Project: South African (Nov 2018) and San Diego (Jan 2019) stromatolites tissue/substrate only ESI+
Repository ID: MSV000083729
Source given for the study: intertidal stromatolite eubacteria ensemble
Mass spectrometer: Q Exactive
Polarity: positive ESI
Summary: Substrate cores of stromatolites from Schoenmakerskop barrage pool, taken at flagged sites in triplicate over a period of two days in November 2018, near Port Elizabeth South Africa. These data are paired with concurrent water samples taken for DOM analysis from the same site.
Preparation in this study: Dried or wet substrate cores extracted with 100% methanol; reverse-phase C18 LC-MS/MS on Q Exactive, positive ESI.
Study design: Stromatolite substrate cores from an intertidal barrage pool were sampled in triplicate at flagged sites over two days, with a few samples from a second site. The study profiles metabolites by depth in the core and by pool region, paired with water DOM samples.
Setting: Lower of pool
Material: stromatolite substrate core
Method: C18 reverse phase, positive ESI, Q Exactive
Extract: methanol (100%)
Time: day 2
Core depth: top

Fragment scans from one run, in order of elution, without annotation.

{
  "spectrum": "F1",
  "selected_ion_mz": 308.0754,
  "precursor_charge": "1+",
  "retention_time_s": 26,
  "peaks": [[308.073, 150], [229.088, 277], [185.098, 999], [126.025, 109]]
}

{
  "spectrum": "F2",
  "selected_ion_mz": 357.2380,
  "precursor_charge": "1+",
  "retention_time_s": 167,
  "peaks": [[357.238, 999], [339.262, 17], [339.225, 97], [329.243, 18], [296.186, 133], [293.765, 11], [278.175, 137], [268.191, 20], [264.253, 11], [250.179, 35], [248.219, 11], [176.204, 12], [171.173, 11], [114.937, 12], [90.977, 16]]
}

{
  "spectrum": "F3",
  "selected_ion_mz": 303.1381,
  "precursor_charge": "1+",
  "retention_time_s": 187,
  "peaks": [[285.123, 999], [260.095, 41], [257.128, 909], [243.113, 284], [229.133, 161], [229.099, 50], [228.089, 37], [215.082, 48], [214.123, 38], [212.108, 55], [189.163, 40], [109.102, 30]]
}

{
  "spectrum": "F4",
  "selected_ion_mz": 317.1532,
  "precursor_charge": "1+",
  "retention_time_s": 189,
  "peaks": [[299.139, 317], [289.155, 564], [271.144, 399], [257.128, 448], [255.148, 104], [243.148, 36], [229.133, 999], [226.122, 35], [188.106, 30], [174.091, 43], [152.071, 81], [134.060, 44]]
}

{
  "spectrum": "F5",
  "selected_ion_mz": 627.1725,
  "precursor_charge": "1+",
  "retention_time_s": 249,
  "peaks": [[561.149, 70], [551.160, 183], [533.152, 82], [523.167, 214], [506.161, 136], [457.118, 281], [439.107, 72], [429.123, 214], [417.123, 292], [389.128, 89], [380.128, 333], [379.121, 372], [352.133, 385], [319.083, 999], [301.073, 570], [293.103, 80], [274.086, 85], [273.078, 421], [249.079, 77], [245.084, 152], [205.795, 58], [202.050, 119], [188.034, 92], [153.038, 54], [144.045, 150], [121.028, 107], [107.049, 180], [75.062, 49]]
}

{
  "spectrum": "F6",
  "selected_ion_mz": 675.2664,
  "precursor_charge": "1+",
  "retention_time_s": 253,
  "peaks": [[675.266, 999], [657.259, 175], [644.246, 204], [643.240, 154], [557.207, 44], [511.198, 51], [497.182, 149], [199.096, 35], [103.958, 39]]
}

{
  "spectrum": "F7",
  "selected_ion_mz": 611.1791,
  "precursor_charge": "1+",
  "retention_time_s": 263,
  "peaks": [[561.145, 245], [535.162, 38], [533.229, 56], [533.149, 999], [507.172, 46], [505.152, 36], [491.179, 48], [440.115, 35], [439.106, 59], [413.131, 44], [411.110, 36], [300.065, 76], [293.105, 55], [261.079, 75], [260.071, 107], [233.084, 31], [121.028, 70]]
}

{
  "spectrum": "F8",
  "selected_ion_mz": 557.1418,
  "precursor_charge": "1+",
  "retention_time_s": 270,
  "peaks": [[557.145, 999], [525.105, 113], [498.116, 110], [497.107, 124], [438.099, 72], [326.080, 91], [312.063, 161], [304.095, 121], [254.044, 72], [125.127, 59]]
}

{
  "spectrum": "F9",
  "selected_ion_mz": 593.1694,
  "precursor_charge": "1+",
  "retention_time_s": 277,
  "peaks": [[593.170, 999], [565.173, 37], [546.156, 345], [545.156, 44], [533.149, 245], [517.156, 51], [506.162, 242], [505.154, 444], [488.149, 95], [478.168, 170], [477.159, 346], [462.975, 36], [447.133, 107], [445.123, 35], [413.131, 46], [412.119, 109], [385.134, 163], [359.118, 57], [181.782, 29], [168.875, 40], [142.836, 29], [121.028, 261]]
}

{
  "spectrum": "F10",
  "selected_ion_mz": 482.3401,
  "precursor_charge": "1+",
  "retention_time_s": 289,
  "peaks": [[482.342, 486], [456.191, 41], [438.348, 33], [395.276, 999], [379.280, 218], [313.275, 50], [84.081, 297]]
}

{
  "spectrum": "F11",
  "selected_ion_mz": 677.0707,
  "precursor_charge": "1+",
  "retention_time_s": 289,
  "peaks": [[579.037, 44], [450.054, 62], [436.075, 999], [434.081, 34], [418.064, 799], [417.058, 107], [400.054, 39], [393.057, 307], [375.048, 43], [375.005, 70], [372.076, 41], [360.993, 42], [350.323, 75], [349.319, 94], [334.073, 33], [317.071, 33], [316.063, 31], [254.983, 32], [251.006, 95], [242.004, 204], [214.988, 33], [154.006, 44]]
}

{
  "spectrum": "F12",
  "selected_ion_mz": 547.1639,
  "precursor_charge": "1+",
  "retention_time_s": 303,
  "peaks": [[547.163, 999], [519.170, 804], [518.160, 68], [502.165, 38], [491.174, 402], [490.165, 58], [398.143, 155], [397.134, 114], [396.125, 25]]
}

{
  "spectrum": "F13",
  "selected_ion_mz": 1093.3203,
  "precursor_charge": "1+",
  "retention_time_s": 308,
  "peaks": [[547.164, 999], [546.156, 200], [519.170, 494], [518.162, 44], [491.175, 230], [398.144, 61], [397.135, 42]]
}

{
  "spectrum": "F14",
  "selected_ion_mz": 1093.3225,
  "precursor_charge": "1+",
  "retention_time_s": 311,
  "peaks": [[547.164, 999], [546.155, 165], [519.170, 464], [518.160, 42], [491.176, 176], [490.160, 39], [398.140, 49], [397.134, 45], [374.238, 35]]
}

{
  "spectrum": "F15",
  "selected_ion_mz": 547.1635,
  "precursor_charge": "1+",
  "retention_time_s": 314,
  "peaks": [[547.163, 999], [519.169, 778], [518.158, 63], [502.164, 32], [491.174, 320], [490.166, 61], [425.127, 29], [398.141, 136], [397.133, 94], [396.126, 29]]
}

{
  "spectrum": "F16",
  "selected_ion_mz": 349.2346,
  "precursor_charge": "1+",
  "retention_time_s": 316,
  "peaks": [[349.234, 999], [252.235, 52], [251.032, 49], [179.143, 105]]
}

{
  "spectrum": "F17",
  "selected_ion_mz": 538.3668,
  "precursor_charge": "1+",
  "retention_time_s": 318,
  "peaks": [[538.362, 557], [451.281, 359], [435.308, 350], [417.297, 999], [297.120, 39], [265.813, 34], [251.981, 38], [140.068, 573], [91.869, 39]]
}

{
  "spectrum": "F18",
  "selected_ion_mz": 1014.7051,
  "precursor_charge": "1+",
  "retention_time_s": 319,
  "peaks": [[522.376, 999], [435.308, 896], [419.313, 210]]
}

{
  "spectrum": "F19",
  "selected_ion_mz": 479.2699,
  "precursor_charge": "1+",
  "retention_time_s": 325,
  "peaks": [[479.271, 743], [343.221, 151], [237.010, 131], [218.999, 35], [194.999, 266], [164.989, 55], [138.973, 35], [104.968, 33], [97.028, 999]]
}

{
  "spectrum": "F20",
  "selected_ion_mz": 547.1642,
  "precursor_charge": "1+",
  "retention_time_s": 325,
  "peaks": [[547.163, 999], [519.170, 789], [518.158, 66], [491.174, 442], [490.168, 83], [425.129, 38], [398.141, 164], [397.133, 112], [396.127, 33], [343.223, 69]]
}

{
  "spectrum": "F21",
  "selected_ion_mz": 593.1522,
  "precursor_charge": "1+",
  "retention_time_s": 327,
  "peaks": [[547.164, 126], [546.157, 999], [545.150, 156], [529.151, 65], [517.154, 46]]
}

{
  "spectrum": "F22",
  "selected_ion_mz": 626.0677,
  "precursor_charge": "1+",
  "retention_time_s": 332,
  "peaks": [[626.067, 999], [598.075, 333], [597.064, 177], [581.067, 33], [570.081, 73], [569.072, 39], [568.064, 18], [517.152, 12], [505.039, 20], [492.794, 12], [491.171, 15], [490.162, 17], [488.149, 25], [487.132, 11], [480.028, 23], [476.044, 15], [454.454, 13], [425.128, 26], [424.119, 16], [406.459, 11], [400.122, 28], [398.137, 14], [397.133, 22], [396.122, 12]]
}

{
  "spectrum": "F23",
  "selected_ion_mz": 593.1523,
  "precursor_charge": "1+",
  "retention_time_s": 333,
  "peaks": [[547.165, 128], [546.156, 999], [545.148, 137], [529.154, 55], [518.162, 37], [517.156, 44]]
}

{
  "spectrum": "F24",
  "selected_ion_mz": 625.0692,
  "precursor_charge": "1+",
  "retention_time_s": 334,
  "peaks": [[625.068, 999], [597.076, 316], [596.065, 122], [576.708, 40], [569.779, 44], [569.079, 140], [567.128, 54], [490.168, 61], [278.241, 43], [138.140, 33], [129.131, 34], [104.137, 35], [103.112, 31], [80.948, 46]]
}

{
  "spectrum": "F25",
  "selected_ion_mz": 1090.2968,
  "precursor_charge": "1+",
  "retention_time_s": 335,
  "peaks": [[929.710, 44], [731.785, 43], [616.842, 43], [546.156, 999], [545.149, 542], [529.149, 51], [518.162, 118], [517.149, 81], [490.164, 79], [489.156, 50], [488.155, 53], [446.781, 40], [204.843, 37]]
}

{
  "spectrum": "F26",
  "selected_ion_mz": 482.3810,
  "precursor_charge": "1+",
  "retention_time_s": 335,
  "peaks": [[482.381, 357], [395.313, 999], [379.318, 291]]
}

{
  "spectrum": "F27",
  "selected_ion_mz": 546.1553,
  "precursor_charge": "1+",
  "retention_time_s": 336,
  "peaks": [[546.155, 999], [529.150, 50], [518.161, 200], [517.154, 153], [516.143, 16], [501.158, 56], [500.148, 18], [490.164, 100], [489.158, 62], [488.151, 14], [473.163, 14], [472.155, 7], [453.123, 8], [425.127, 36], [424.118, 9], [400.120, 32], [397.131, 19], [396.126, 13], [383.116, 8]]
}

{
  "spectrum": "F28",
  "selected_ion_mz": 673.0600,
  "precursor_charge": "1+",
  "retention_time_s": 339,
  "peaks": [[673.060, 999], [645.068, 652], [644.056, 51], [628.656, 45], [617.073, 170], [537.451, 113], [490.170, 237], [489.160, 153], [398.143, 67], [397.134, 81], [396.124, 79]]
}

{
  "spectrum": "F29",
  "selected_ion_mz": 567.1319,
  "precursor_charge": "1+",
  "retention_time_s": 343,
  "peaks": [[567.133, 999], [543.612, 62], [450.395, 72], [339.044, 60], [331.100, 180], [328.937, 59], [315.266, 57], [103.936, 55], [86.060, 56]]
}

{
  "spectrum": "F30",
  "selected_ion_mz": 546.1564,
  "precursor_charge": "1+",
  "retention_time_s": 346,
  "peaks": [[546.156, 999], [529.153, 50], [518.162, 231], [517.154, 198], [501.162, 63], [500.148, 14], [490.164, 105], [489.159, 67], [425.126, 41], [415.285, 14], [400.119, 28], [397.131, 21], [396.123, 20], [339.934, 15], [314.888, 16], [278.283, 14], [180.924, 13]]
}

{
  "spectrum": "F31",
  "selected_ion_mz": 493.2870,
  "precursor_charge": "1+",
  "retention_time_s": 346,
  "peaks": [[493.286, 770], [237.010, 121], [195.000, 248], [164.989, 60], [104.968, 44], [97.028, 999]]
}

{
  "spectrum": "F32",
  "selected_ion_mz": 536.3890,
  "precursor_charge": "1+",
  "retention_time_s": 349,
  "peaks": [[536.392, 486], [449.324, 999], [433.328, 190], [97.101, 33], [93.055, 34], [83.086, 31]]
}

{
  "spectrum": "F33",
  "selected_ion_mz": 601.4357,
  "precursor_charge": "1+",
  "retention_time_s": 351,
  "peaks": [[601.442, 122], [555.430, 999], [553.414, 253], [537.416, 83], [393.270, 113], [356.757, 64], [355.253, 98], [353.236, 77], [339.220, 197], [337.204, 104], [327.220, 193], [325.206, 105], [311.190, 57], [243.797, 56], [241.205, 59], [125.942, 51], [93.090, 56]]
}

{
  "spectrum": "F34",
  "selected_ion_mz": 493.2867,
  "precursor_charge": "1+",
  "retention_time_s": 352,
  "peaks": [[493.287, 805], [237.010, 129], [219.000, 34], [195.000, 273], [164.989, 62], [138.973, 35], [104.968, 40], [97.028, 999]]
}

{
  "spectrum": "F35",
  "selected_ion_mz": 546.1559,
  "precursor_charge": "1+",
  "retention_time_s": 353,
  "peaks": [[546.156, 999], [518.160, 236], [517.157, 211], [501.160, 49], [492.481, 36], [490.165, 84], [489.159, 49], [425.125, 34], [287.807, 28], [164.098, 27], [156.837, 26]]
}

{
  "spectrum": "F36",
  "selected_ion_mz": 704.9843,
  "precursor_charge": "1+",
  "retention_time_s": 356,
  "peaks": [[704.983, 999], [676.987, 927], [648.999, 239], [587.045, 74], [570.080, 92], [568.075, 90], [398.143, 75], [321.290, 66], [152.843, 48], [127.836, 53], [110.120, 48], [91.865, 58]]
}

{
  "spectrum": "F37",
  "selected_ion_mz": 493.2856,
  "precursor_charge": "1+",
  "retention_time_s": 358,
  "peaks": [[493.286, 739], [237.012, 114], [194.999, 261], [164.989, 58], [122.978, 31], [97.028, 999]]
}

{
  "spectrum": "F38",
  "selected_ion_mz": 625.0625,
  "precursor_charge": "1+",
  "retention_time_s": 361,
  "peaks": [[625.063, 999], [597.071, 199], [596.065, 115], [595.047, 50], [569.073, 65], [568.063, 45], [515.137, 50]]
}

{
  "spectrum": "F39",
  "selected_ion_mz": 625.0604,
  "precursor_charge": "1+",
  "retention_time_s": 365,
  "peaks": [[625.060, 999], [608.056, 32], [607.403, 33], [602.515, 10], [597.069, 125], [596.058, 51], [595.046, 24], [589.394, 16], [579.057, 18], [569.068, 71], [568.064, 33], [544.143, 17], [516.148, 33], [515.139, 40], [504.036, 15], [499.143, 17], [488.155, 51], [487.143, 24], [459.154, 11], [396.123, 10], [238.992, 9], [216.253, 9], [139.124, 10], [129.015, 9]]
}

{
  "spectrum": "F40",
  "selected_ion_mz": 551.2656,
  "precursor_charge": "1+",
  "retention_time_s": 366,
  "peaks": [[551.265, 999], [533.273, 55], [523.269, 263], [508.250, 32], [495.273, 104], [495.211, 18], [463.208, 20], [451.248, 80], [436.228, 38], [435.210, 23], [425.148, 19], [423.253, 41], [408.230, 17], [407.223, 18], [270.131, 15], [231.115, 16]]
}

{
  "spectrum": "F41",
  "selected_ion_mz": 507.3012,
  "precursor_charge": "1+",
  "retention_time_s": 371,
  "peaks": [[507.302, 755], [237.009, 146], [219.000, 36], [195.000, 265], [164.989, 40], [122.978, 30], [97.028, 999]]
}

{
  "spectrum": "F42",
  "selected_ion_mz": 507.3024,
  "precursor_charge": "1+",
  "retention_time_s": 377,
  "peaks": [[507.302, 826], [237.010, 155], [195.000, 260], [164.989, 59], [104.968, 46], [97.028, 999]]
}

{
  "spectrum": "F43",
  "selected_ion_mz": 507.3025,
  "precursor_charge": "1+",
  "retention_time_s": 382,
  "peaks": [[507.302, 786], [237.010, 139], [195.000, 267], [164.989, 51], [104.968, 38], [97.028, 999]]
}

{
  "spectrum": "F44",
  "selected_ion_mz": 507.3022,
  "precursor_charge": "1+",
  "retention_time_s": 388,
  "peaks": [[507.302, 851], [237.010, 134], [195.000, 231], [164.989, 44], [138.973, 36], [104.968, 34], [97.028, 999]]
}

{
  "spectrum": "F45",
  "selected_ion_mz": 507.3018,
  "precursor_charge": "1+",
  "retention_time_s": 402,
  "peaks": [[507.301, 827], [237.011, 138], [194.999, 253], [164.989, 66], [104.968, 56], [97.028, 999]]
}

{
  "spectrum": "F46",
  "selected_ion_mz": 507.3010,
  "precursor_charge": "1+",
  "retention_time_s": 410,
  "peaks": [[507.301, 831], [237.010, 139], [195.000, 260], [124.858, 36], [97.028, 999]]
}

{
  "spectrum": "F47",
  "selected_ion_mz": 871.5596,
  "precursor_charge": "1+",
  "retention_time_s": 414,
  "peaks": [[871.569, 93], [727.409, 40], [614.252, 33], [593.276, 111], [592.269, 50], [533.252, 163], [510.313, 34], [141.072, 74], [140.068, 999], [83.936, 32]]
}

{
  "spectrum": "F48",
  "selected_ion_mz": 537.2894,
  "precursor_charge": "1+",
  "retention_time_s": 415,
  "peaks": [[537.291, 999], [522.262, 33], [509.295, 235], [508.254, 15], [481.259, 25], [479.426, 165], [478.423, 21], [465.297, 16], [438.077, 17], [437.272, 96], [422.248, 33], [421.240, 29], [245.184, 16]]
}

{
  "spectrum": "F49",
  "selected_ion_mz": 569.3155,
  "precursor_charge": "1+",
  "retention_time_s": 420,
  "peaks": [[569.315, 999], [565.379, 32], [511.938, 36], [502.998, 32], [443.181, 36], [390.989, 33], [289.001, 143], [283.058, 34], [273.006, 63], [238.213, 33], [236.138, 29], [216.981, 130], [95.010, 61]]
}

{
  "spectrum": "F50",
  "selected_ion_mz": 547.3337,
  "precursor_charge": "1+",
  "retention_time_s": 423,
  "peaks": [[547.334, 46], [269.036, 873], [251.026, 202], [194.999, 251], [111.044, 999], [83.049, 49]]
}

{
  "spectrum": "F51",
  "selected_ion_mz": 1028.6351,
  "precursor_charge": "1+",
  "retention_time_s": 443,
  "peaks": [[1010.796, 31], [765.103, 31], [686.516, 57], [528.498, 664], [510.487, 999], [492.478, 66], [284.294, 236], [266.284, 254], [244.226, 141], [109.101, 34], [95.086, 49]]
}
